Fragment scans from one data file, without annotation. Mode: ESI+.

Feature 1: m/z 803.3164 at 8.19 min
• 803.316/999

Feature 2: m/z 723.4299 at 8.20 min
• 723.433/999

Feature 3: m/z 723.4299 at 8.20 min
• 457.371/999
• 439.360/666
• 305.249/475
• 705.428/254
• 723.437/222
• 687.414/163
• 475.381/146
• 421.349/145
• 179.144/112
• 189.165/83
• 411.363/78
• 135.117/77
• 669.408/48
• 161.133/48
• 643.427/46
• 203.180/37
• 175.149/36
• 249.062/33
• 199.149/32
• 217.159/30

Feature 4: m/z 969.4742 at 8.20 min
• 969.480/999

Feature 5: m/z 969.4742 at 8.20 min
• 969.478/999
• 409.349/499
• 721.422/336
• 437.345/257
• 455.355/155
• 703.411/114
• 479.107/101
• 427.360/76
• 203.181/73
• 685.400/70
• 473.366/62
• 461.096/62
• 231.052/61
• 127.039/59
• 497.118/55
• 951.468/54
• 249.063/47
• 205.161/39
• 273.062/35
• 213.041/34
• 391.339/33
• 145.050/24

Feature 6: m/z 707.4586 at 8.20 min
• 707.459/999

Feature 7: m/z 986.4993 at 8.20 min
• 986.502/999

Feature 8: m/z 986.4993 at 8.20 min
• 986.504/999
• 969.479/962
• 409.349/711
• 721.420/543
• 437.344/368
• 455.355/253
• 951.466/200
• 703.408/170
• 427.361/129
• 473.365/129
• 203.182/109
• 685.401/100
• 479.106/88
• 231.052/80
• 249.063/76
• 127.039/61
• 205.160/60
• 497.116/59
• 189.165/51
• 461.098/51
• 391.341/42
• 207.176/36

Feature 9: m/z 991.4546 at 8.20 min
• 991.455/999

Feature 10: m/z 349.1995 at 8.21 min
• 349.199/999

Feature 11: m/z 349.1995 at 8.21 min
• 349.203/999

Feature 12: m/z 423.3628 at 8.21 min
• 423.363/999

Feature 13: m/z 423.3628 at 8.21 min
• 423.365/999
• 405.351/167

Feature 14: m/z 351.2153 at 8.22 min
• 351.215/999

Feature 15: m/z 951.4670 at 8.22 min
• 951.467/999
• 721.421/558
• 722.425/231
• 54.009/196
• 703.410/122
• 719.405/121
• 949.451/93
• 723.427/73
• 228.197/63
• 720.410/58
• 497.117/54
• 704.413/42
• 68.012/38
• 513.112/38
• 883.475/32
• 455.356/30
• 705.420/29
• 473.367/28
• 701.394/24
• 275.202/23
• 643.282/23
• 884.479/20

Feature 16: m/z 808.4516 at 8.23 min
• 808.450/999

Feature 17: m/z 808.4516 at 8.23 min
• 483.314/999
• 808.452/189

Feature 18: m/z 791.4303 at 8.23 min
• 791.423/999

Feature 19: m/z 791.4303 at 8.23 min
• 483.313/999
• 401.235/163
• 465.302/89
• 341.213/63
• 441.300/58
• 629.372/46

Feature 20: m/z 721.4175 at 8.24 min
• 721.420/999

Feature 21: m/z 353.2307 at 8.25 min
• 353.230/999

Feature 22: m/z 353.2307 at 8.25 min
• 353.231/999

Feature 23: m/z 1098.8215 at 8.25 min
• 661.254/999
• 1098.823/736
• 54.009/710
• 662.257/512
• 658.254/446
• 663.256/289
• 659.256/256
• 1054.820/252
• 1055.155/243
• 1055.488/198
• 1054.485/182
• 235.170/156
• 275.202/155
• 228.197/140
• 660.255/132
• 1055.821/126
• 824.368/122
• 824.117/111
• 68.012/98
• 225.197/93
• 1027.517/92
• 881.457/87

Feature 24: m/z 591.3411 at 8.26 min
• 591.339/999

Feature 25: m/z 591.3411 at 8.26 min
• 307.264/999
• 289.256/574
• 537.309/478
• 555.318/465

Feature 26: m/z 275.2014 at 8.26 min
• 275.202/999

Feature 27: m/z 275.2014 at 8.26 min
• 275.203/999
• 105.070/531
• 91.055/526
• 119.086/437
• 133.101/416
• 117.070/207

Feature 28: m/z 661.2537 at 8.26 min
• 661.252/999
• 658.252/35
• 659.253/22

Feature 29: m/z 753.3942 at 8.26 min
• 753.394/999

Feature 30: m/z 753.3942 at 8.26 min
• 307.266/999
• 555.322/358
• 573.332/122
• 279.270/118
• 325.276/104
• 591.344/80
• 469.321/78
• 289.255/76
• 537.312/64
• 261.261/59
• 487.332/53
• 123.118/45
• 717.375/43
• 343.287/40
• 735.387/39
• 137.133/32
• 451.311/29
• 109.102/29
• 505.342/26
• 149.134/24

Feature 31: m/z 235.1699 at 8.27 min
• 235.171/999

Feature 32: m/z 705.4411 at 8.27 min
• 705.445/999
• 702.441/19

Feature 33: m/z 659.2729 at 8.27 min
• 659.275/999

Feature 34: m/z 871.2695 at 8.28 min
• 871.270/999
• 54.009/381
• 547.161/265
• 275.201/123
• 235.170/94
• 548.164/88
• 291.197/67
• 68.012/52
• 293.211/52
• 333.204/47
• 513.306/32
• 675.360/32
• 228.196/31
• 321.147/28
• 659.272/27
• 276.204/25
• 328.249/21
• 464.098/21
• 715.352/20
• 549.167/20
• 709.215/20
• 351.215/20

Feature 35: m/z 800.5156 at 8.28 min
• 423.363/999
• 441.373/705
• 800.515/618

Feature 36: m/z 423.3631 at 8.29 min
• 423.364/999

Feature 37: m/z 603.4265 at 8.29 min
• 603.428/999

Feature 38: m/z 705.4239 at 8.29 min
• 705.424/999

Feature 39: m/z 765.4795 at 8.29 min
• 765.480/999

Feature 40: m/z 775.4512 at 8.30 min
• 775.448/999

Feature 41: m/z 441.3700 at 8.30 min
• 441.374/999

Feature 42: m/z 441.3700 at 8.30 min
• 441.373/999
• 423.363/800
• 203.178/287

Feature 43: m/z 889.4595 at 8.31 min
• 889.463/999

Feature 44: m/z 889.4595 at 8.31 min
• 889.465/999
• 845.474/64
• 641.408/38
• 727.409/9
• 271.043/8
• 597.412/7
• 803.461/6

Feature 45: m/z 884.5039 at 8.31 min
• 884.507/999

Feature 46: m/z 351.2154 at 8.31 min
• 351.216/999

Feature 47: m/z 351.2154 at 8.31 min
• 351.216/999

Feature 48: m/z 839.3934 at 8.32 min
• 839.396/999

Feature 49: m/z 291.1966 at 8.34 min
• 291.197/999

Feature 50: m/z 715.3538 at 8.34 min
• 715.354/999
• 553.299/66

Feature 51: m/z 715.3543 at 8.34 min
• 54.009/999
• 495.502/831
• 248.256/532
• 467.470/501
• 513.307/339
• 675.361/315
• 496.504/308
• 234.240/296
• 715.354/199
• 248.758/178
• 468.473/165
• 710.397/155
• 68.012/139
• 351.253/138
• 676.364/123
• 514.311/109
• 291.197/99
• 703.408/98
• 234.741/97
• 353.231/89
• 321.147/74
• 689.427/70

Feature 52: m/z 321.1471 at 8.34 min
• 321.148/999

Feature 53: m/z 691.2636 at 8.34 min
• 691.264/999

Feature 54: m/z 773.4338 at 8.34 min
• 773.435/999

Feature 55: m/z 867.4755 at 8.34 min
• 867.477/999

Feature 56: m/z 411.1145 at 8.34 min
• 411.367/999

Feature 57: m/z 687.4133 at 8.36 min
• 687.413/999

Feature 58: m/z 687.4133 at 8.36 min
• 687.416/999
• 439.361/732
• 203.180/552
• 191.180/514
• 189.164/167
• 249.185/159
• 669.407/116
• 393.351/100
• 201.165/75
• 127.038/70
• 205.196/67
• 439.233/63

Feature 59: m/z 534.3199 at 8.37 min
• 534.321/999

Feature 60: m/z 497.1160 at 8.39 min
• 497.115/999

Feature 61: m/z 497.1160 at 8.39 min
• 127.039/999
• 231.049/687
• 273.063/582

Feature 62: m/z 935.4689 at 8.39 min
• 935.466/999

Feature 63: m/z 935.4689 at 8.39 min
• 439.359/999
• 935.472/347
• 687.413/239
• 249.061/185
• 231.050/156
• 479.105/145
• 497.116/132
• 393.353/121
• 127.038/110
• 191.180/108
• 203.179/80
• 461.093/77
• 669.405/69
• 205.196/64
• 443.081/58
• 213.039/54
• 247.170/52
• 917.463/52
• 651.388/47
• 201.165/35
• 189.163/28
• 249.186/26
